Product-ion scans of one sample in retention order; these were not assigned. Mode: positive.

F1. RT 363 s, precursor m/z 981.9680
strong (>30%): 318.164 120.080
medium (5-30%): 171.110 199.107 265.117 129.103 159.090 465.233 300.157 319.165 534.248 172.117 282.141 221.114 215.134 283.135 301.162 199.177 173.128 201.083 552.261 393.182

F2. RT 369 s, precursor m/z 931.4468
strong (>30%): 217.117 129.101 229.120 353.237 136.076 159.095 187.074 120.082
medium (5-30%): 327.134 275.107 199.106 532.302 157.130 147.077 218.123 707.392 111.090 298.134 396.272 149.080 859.503 173.138

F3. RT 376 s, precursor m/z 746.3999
strong (>30%): 280.139 110.072 207.097 393.224
medium (5-30%): 169.097 120.080 129.101 365.227 281.144 251.151 394.227 209.103 189.086 298.137 262.129 252.146 215.138 141.104 159.110 237.134 240.131 159.090

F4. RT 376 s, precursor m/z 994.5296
strong (>30%): 280.138 393.220 129.102 110.072 207.096
medium (5-30%): 215.136 994.541 843.765 120.083 143.121 394.229 173.126 251.148 138.068 365.230 102.055 210.167 169.095 320.181 355.155 262.123 413.296

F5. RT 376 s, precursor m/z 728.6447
strong (>30%): 209.102 192.077 322.186 120.081 207.095 181.107
medium (5-30%): 129.101 187.108 173.128 110.071 166.058 323.190 223.154 546.254 155.082 215.137 240.131 136.079 304.240 171.076 169.096 226.079

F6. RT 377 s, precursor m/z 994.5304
strong (>30%): 280.141 393.223 110.072 129.103
medium (5-30%): 365.229 394.229 843.131 209.101 207.098 251.148 252.155 244.089 332.126 227.171 187.109 136.076 173.128 680.360 204.085 849.121 169.097 159.092

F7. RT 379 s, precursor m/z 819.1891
strong (>30%): 136.075 280.139 237.131 110.071 129.102 159.090 120.082 186.123 166.060 251.149
medium (5-30%): 262.126 365.226 350.216 217.082 102.055 336.170 200.136 185.089 213.088 155.113 393.225 684.370

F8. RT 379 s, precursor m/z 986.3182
strong (>30%): 129.102 237.133 136.075 159.091 209.138 220.105 166.061 451.260 599.283 120.081
medium (5-30%): 110.070 350.218 599.785 600.285 204.086 155.079 91.057 197.045 130.066 673.866 660.867 759.069

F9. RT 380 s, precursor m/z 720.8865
strong (>30%): 136.075 129.103 120.081 141.101 110.071 298.139 270.140 185.124 226.117 169.097 201.086
medium (5-30%): 171.085 310.179 617.326 173.091 568.268 360.157 226.083 313.181 258.104 197.129 141.067

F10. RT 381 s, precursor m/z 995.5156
strong (>30%): 129.101 227.175 120.081 228.171 136.075 425.306 327.244 326.240 187.107 110.071 233.166 199.181
medium (5-30%): 261.157 159.093 314.167 393.212 270.145 226.151 183.113 173.128 312.235 276.137

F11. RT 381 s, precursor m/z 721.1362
strong (>30%): 129.100 136.075 120.080 169.098
medium (5-30%): 217.134 110.070 141.104 249.121 387.199 341.150 288.156 298.142 159.094 187.137 157.140 185.094 195.117 244.125 226.152 103.056 435.165 232.117

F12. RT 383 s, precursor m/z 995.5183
strong (>30%): 129.102 120.083 244.089 187.107 159.090 217.079 110.070
medium (5-30%): 233.163 249.122 216.095 185.127 314.171 130.063 167.078 231.165 226.115 219.039 414.234 191.089 155.083 183.153 215.099

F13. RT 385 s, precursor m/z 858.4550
strong (>30%): 129.102 120.080 110.070 251.148 160.094 159.094 121.083 136.074 129.065 599.312 256.145 167.083 212.104 236.104
medium (5-30%): 363.204 132.079 155.117 216.100 215.139 187.107 459.282 185.095

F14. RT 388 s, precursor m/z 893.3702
strong (>30%): 120.081 129.102
medium (5-30%): 121.084 147.076 136.077 574.313 242.148 185.092 207.111 257.197 277.120 235.109 242.185 323.171 201.089 724.909 841.455 724.407 487.282 356.270 411.257 101.073

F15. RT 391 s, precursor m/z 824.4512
strong (>30%): 129.102 110.072 120.081 159.092 136.076
medium (5-30%): 207.097 169.096 237.135 173.127 187.104 215.137 228.133 339.161 596.845 256.161 259.092 171.114 130.064 267.114 626.335 631.677 565.346

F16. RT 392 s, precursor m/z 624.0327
strong (>30%): 622.030
medium (5-30%): 540.005 477.989
weak (<5%): 558.016 393.970 475.994 455.987 624.033 413.975

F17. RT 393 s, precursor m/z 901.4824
strong (>30%): 120.081 129.102 298.140 136.076 171.110 110.071 187.105 130.068 223.160 244.130
medium (5-30%): 171.075 356.153 216.101 240.131 712.376 789.088 555.276 532.288 610.343 227.124 795.429 215.141

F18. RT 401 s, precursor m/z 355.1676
strong (>30%): 209.100 167.049
medium (5-30%): 175.113 181.066 105.073 294.244 147.078 295.195 176.116 179.052 224.975 210.101 136.033 155.088 155.041 233.050 161.096 168.054 171.120 323.877 179.076 177.032

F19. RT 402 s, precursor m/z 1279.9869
strong (>30%): 284.123 129.102 120.081 136.076 110.070 104.055 226.120 201.123
medium (5-30%): 189.125 824.007 1047.594 277.119 581.279 226.153 286.144 713.381 656.341 730.890 203.103 141.105 213.156 235.107

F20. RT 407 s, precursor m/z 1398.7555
strong (>30%): 129.101 136.075 120.080 189.124 284.122 712.902 656.848 285.126 912.822 974.521 656.601 157.097 369.208 240.095 199.175 730.887 121.086 875.803 143.115 684.857 185.168 203.104

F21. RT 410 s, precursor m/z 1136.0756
strong (>30%): 129.101 284.124 302.135 136.075 120.081 166.060 110.071 212.101 875.148 183.149 337.204 585.301
medium (5-30%): 266.162 610.309 217.091 684.856 119.048 231.118 523.966 171.111 136.042 167.082

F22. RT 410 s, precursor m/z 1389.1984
strong (>30%): 284.122 120.080 136.073 129.102 189.124 731.129 152.057 110.071 912.821
medium (5-30%): 842.097 129.066 369.204 405.216 203.101 684.611 200.106 211.142 669.804 649.585 677.867 181.058 370.208

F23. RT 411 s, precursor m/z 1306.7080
strong (>30%): 284.123 129.102 136.076 685.108 120.080 189.125 397.204 912.804 875.111 130.068 110.072 684.609 249.156 603.306 203.102 270.144 713.130 204.096 302.207 324.129 684.856 656.830

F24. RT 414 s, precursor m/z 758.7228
strong (>30%): 110.071 129.102 120.081 136.075 143.117 209.101 185.166 213.090
medium (5-30%): 469.250 102.056 103.052 413.221 157.136 654.354 212.102 243.134 328.174 452.278 306.150 632.336 413.288 155.115

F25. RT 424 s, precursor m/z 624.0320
strong (>30%): 622.029
medium (5-30%): 540.006 477.988
weak (<5%): 558.016 393.970 475.992 455.987 624.032 331.953

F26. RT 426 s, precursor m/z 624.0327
strong (>30%): 622.030
medium (5-30%): 540.005
weak (<5%): 477.988 558.014 393.970 475.992 455.987 624.033 415.972

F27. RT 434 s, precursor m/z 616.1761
strong (>30%): 616.175 557.161
medium (5-30%): 558.169 413.983 614.182 355.210 498.150 518.382 540.014 365.975 131.092 307.139 250.914 367.182 169.103 323.251 365.930 336.099 545.147 362.227 554.735 597.326

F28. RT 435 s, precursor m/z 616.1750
strong (>30%): 616.175 557.162
medium (5-30%): 558.164 614.181
weak (<5%): 559.168 498.148 540.011 558.231 543.137 555.162 556.175 601.152 544.146 558.007 219.104 598.169 497.147 129.115 458.874 556.614 477.991 203.104

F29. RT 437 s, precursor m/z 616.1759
strong (>30%): 616.176 557.162
medium (5-30%): 558.165 614.180
weak (<5%): 498.149 559.167 555.167 499.148 556.169 543.146

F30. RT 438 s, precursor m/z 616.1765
strong (>30%): 616.176 557.163
medium (5-30%): 558.165 614.180
weak (<5%): 559.167 555.165 498.149 556.169 543.145 499.152

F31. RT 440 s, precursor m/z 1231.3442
strong (>30%): 615.167 616.170 1231.342
medium (5-30%): 571.175 129.104 617.174 498.140 186.088 1229.335 614.177 120.082 136.076 618.190 167.080 110.069 572.179 613.174 191.117 1215.506 649.850 284.120 141.100

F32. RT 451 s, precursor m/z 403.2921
strong (>30%): 403.291
medium (5-30%): 184.020 175.040 367.155 307.975 246.111 306.978 349.141 149.950 362.901 99.115 321.210 329.970 131.979 244.164 179.028 264.080 148.976 208.031 338.980 367.296 116.959

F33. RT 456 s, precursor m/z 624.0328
strong (>30%): 622.029
medium (5-30%): 540.004
weak (<5%): 477.988 558.016 393.969 475.993 455.986 624.033 331.952 413.976 415.971

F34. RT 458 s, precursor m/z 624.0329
strong (>30%): 622.029
medium (5-30%): 540.005
weak (<5%): 477.987 558.015 475.993 393.970 455.986 331.953 624.032 415.970

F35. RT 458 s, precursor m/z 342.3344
strong (>30%): 342.334
medium (5-30%): 186.220 202.177 221.950 223.026 192.957 281.179 184.171 177.049 149.136 187.225 287.101 131.110 145.098 138.085 195.083 209.091 251.131 191.177 200.169 324.231 283.154

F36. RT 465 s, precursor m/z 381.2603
strong (>30%): 381.259
medium (5-30%): 171.062 313.244 147.119 379.200 173.077 211.007 343.194 197.101 154.124 284.162 172.073 335.075 171.096 211.111 289.017 280.861 123.080 189.989 265.166 329.283 150.980

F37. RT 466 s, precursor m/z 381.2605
strong (>30%): 381.260
medium (5-30%): 171.061 97.990 173.076 115.958 350.919 157.102 171.099 247.125 295.192 165.018 321.238 161.096 186.172 356.230 203.096 332.229 243.070 317.199 334.250 203.118 185.942

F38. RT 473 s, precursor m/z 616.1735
strong (>30%): 616.173 557.164
medium (5-30%): 558.166 498.153 393.973 475.991 161.096 247.084 614.178 558.015 411.746 402.118 120.086 461.241 122.070 419.131 559.156 263.108 121.064 432.073 411.455 497.128

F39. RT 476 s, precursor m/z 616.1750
strong (>30%): 616.173 557.160
medium (5-30%): 558.167 614.179 431.210 555.161 250.797 367.150 314.991 557.449 137.136 290.093 280.068 484.253 578.242 146.064 166.084 313.265 581.197 353.082 448.535 149.139

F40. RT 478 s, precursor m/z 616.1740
strong (>30%): 616.175
medium (5-30%): 557.160 558.167 393.969 559.165 366.329 543.634 170.076 603.189 323.994 387.791 580.256 421.128 268.876 439.067 500.310 434.842 306.780 507.011 555.163 288.855 302.672

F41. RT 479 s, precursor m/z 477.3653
strong (>30%): 250.177
medium (5-30%): 477.364 251.179 229.071 369.194
weak (<5%): 151.150 341.007 288.207 173.023 316.896 162.067 250.146 334.203 335.266 461.202 401.772 392.183 173.913 396.949 248.173 296.010 187.869

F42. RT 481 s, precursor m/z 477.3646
strong (>30%): 250.177 477.366
medium (5-30%): 251.180 184.070 119.086 335.257
weak (<5%): 172.039 173.021 148.070 265.254 232.917 241.847 308.299 318.934 145.148 209.076 252.061 335.108 337.202 328.385 252.181 163.075

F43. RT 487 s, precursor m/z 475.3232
strong (>30%): 475.321
medium (5-30%): 250.175 335.259 361.184 129.096 204.938 136.063 266.047 457.525 342.256 341.914 93.071 174.984 309.169 135.126 152.147 224.950 119.088 273.156 351.250 366.195 249.053

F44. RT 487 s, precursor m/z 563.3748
strong (>30%): 563.372
medium (5-30%): 184.074 323.179 125.099 369.264 299.182 401.198 97.990 230.910 303.204 404.913 292.821 172.135 120.090 253.002 310.888 351.174 411.149 158.986 372.230 358.989 210.176

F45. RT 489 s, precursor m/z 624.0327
strong (>30%): 622.029
medium (5-30%): 540.005
weak (<5%): 477.988 558.015 475.992 393.970 455.984

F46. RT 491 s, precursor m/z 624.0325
strong (>30%): 622.029
medium (5-30%): 540.005 477.988
weak (<5%): 558.015 393.970 624.033 475.992 455.986

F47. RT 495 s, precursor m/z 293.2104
strong (>30%): 293.211
medium (5-30%): 121.066 95.051 109.065 115.959 133.066 236.141 164.130 165.132 101.941 237.146 163.111
weak (<5%): 127.885 288.929 107.049 118.928 159.004 177.133 108.057 158.969 167.952 215.100

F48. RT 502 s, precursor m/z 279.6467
strong (>30%): 184.073 124.999 162.946 240.096 118.920 136.931 154.939
medium (5-30%): 181.025 202.083 128.988 110.975 166.060 228.979 180.958 190.967 198.966 97.968 172.953 104.105 189.061 216.982 135.919

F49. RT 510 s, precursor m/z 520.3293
strong (>30%): 184.070
medium (5-30%): 104.105 520.327 124.997 185.072
weak (<5%): 502.316 337.265 258.103

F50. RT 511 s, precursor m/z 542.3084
strong (>30%): 483.236 104.104
medium (5-30%): 146.978 484.239 184.068 337.265 542.309 485.244
weak (<5%): 439.214 359.247 338.268 176.986 105.107

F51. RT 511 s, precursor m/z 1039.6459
strong (>30%): 520.325 184.069
medium (5-30%): 104.104 521.328 483.239 502.313 1039.646 496.325 518.313 185.073 503.313 542.311 313.267 120.078 544.331
weak (<5%): 459.239 522.329 185.125 460.247 566.308 194.000 633.181

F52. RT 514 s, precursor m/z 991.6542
strong (>30%): 184.071 496.330
medium (5-30%): 497.333 991.654
weak (<5%): 185.073

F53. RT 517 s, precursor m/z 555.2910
strong (>30%): 155.011 449.199 313.274 184.074 467.214 437.206
medium (5-30%): 109.099 136.934 210.969 314.274 477.995 157.008 540.006 450.195 228.975 329.203 512.216 269.975 254.011 151.145 447.151 185.140

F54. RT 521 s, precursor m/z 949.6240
strong (>30%): 496.340
medium (5-30%): 497.343 184.073 104.107
weak (<5%): 478.327 498.345

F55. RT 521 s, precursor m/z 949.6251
strong (>30%): 496.340
medium (5-30%): 497.343 184.074 104.107
weak (<5%): 478.328 498.344

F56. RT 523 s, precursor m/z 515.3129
strong (>30%): 459.248 104.107
medium (5-30%): 313.273 146.982 460.251 478.328
weak (<5%): 184.073 162.946 314.278 180.956 415.225 105.111 485.774

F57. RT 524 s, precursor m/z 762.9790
strong (>30%): 104.107 518.320 459.247
medium (5-30%): 515.312 184.073 515.812 478.330 496.341 313.273 762.978 485.776 519.326 460.251 314.276 240.096 479.333 516.315 510.357 555.171 534.284 146.984 198.089

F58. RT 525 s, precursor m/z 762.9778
strong (>30%): 104.107 518.320 459.245
medium (5-30%): 496.339 184.075 478.331 515.312 515.812 519.321 105.110 313.272 460.248 479.326 510.352 485.775 486.767 240.099 497.340 475.212 359.180 486.278 414.772

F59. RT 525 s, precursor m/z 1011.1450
strong (>30%): 518.321 459.247 104.107
medium (5-30%): 519.324 496.337 184.073 460.254 497.341
weak (<5%): 515.313 510.356 520.327 478.329 498.345

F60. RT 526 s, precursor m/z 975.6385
strong (>30%): 496.338
medium (5-30%): 497.341 184.073 104.107 518.323
weak (<5%): 498.342 478.328 185.075 519.324 479.331 105.111 339.287

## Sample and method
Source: Homo sapiens
Mass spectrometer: maXis
Method: aqueous extract, maXis
Material: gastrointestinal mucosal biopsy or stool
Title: Human dataset
Keywords: Human, Gastrointestinal tract
